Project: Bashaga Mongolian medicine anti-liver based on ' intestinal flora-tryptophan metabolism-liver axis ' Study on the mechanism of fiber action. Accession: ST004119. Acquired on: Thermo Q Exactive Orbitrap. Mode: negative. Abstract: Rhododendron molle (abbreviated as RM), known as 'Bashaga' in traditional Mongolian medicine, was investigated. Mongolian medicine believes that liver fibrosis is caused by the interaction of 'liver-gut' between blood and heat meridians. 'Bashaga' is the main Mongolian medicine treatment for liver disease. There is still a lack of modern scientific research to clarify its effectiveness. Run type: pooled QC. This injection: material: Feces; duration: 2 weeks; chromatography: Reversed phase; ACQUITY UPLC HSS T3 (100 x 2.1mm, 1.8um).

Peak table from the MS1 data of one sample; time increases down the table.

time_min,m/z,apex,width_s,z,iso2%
12.42,538.3726,8.3e4,13,-,-
12.42,164.0092,4.8e4,19,-,-
12.42,507.3143,4.3e4,24,-,-
12.42,136.0142,2.7e4,30,-,-
12.45,150.9968,2.7e5,38,-,-
12.45,553.3204,1.5e5,8,-,-
12.45,554.8634,1.3e5,62,-,-
12.45,598.5166,1.1e5,11,-,-
12.45,303.8837,9.1e4,8,-,-
12.45,199.0254,8.7e4,28,-,-
12.45,519.2416,8.0e4,13,-,-
12.45,139.9282,7.7e4,23,-,-
12.45,574.4550,6.6e4,15,-,-
12.45,996.7393,5.8e4,23,-,-
12.45,223.7981,5.5e4,15,-,-
12.45,521.3820,5.0e4,13,-,-
12.45,207.9141,4.5e4,36,-,-
12.45,167.8767,2.5e4,15,-,-
12.45,147.0189,2.3e4,38,-,-
12.49,118.9256,1.6e5,36,-,-
12.49,196.0257,1.1e5,41,-,-
12.49,505.2996,7.9e4,19,-,-
12.49,243.9950,5.3e4,32,-,-
12.49,194.0101,2.5e4,23,-,-
12.52,578.9730,3.2e5,8,-,-
12.52,580.9696,2.6e5,8,-,-
12.52,163.9110,1.6e5,23,-,-
12.52,328.8301,5.1e4,13,-,-
12.56,180.8413,9.9e4,11,-,-
12.56,145.9178,9.9e4,21,-,-
12.56,631.5257,8.0e4,17,-,-
12.56,118.8984,6.7e4,11,-,-
12.56,582.9458,5.8e4,11,-,-
12.56,378.1565,5.6e4,11,-,-
12.59,159.9181,2.3e5,36,-,-
12.59,177.9077,1.4e5,26,-,-
12.63,116.9238,9.1e4,11,-,-
12.63,467.4103,4.9e4,15,-,-
12.66,106.0397,3.3e5,9,-,-
12.66,909.7207,5.5e4,17,-,-
12.66,131.0351,5.0e4,9,-,-
12.66,193.9294,2.4e4,32,-,-
12.70,569.8111,2.6e5,32,-,-
12.70,655.7886,2.7e4,15,-,-
12.74,232.8250,1.9e5,19,-,-
12.74,200.8854,1.6e5,19,-,-
12.74,371.8610,1.1e5,21,-,-
12.74,824.7425,1.1e5,26,-,-
12.74,511.2730,8.3e4,13,-,-
12.74,541.8165,7.1e4,13,-,-
12.74,297.9655,5.6e4,9,-,-
12.74,102.9366,3.7e4,39,-,-
12.77,484.8338,4.5e5,30,-,-
12.77,237.8168,1.3e5,15,-,-
12.77,261.8389,1.0e5,19,-,-
12.77,286.8837,5.8e4,19,-,-
12.77,635.2590,5.5e4,19,-,-
12.81,235.8196,3.5e5,28,-,-
12.81,654.7888,2.0e5,32,-,-
12.81,187.9285,1.0e5,11,-,-
12.81,652.7459,8.8e4,19,-,-
12.81,570.8109,6.1e4,19,-,-
12.81,160.9173,5.6e4,6,-,-
12.81,822.7006,4.0e4,17,-,-
12.84,253.7936,3.1e5,15,-,-
12.84,255.7907,2.1e5,9,-,-
12.84,254.7937,9.3e4,9,-,-
12.84,183.9159,5.3e4,19,-,-
12.84,256.7909,4.8e4,6,-,-
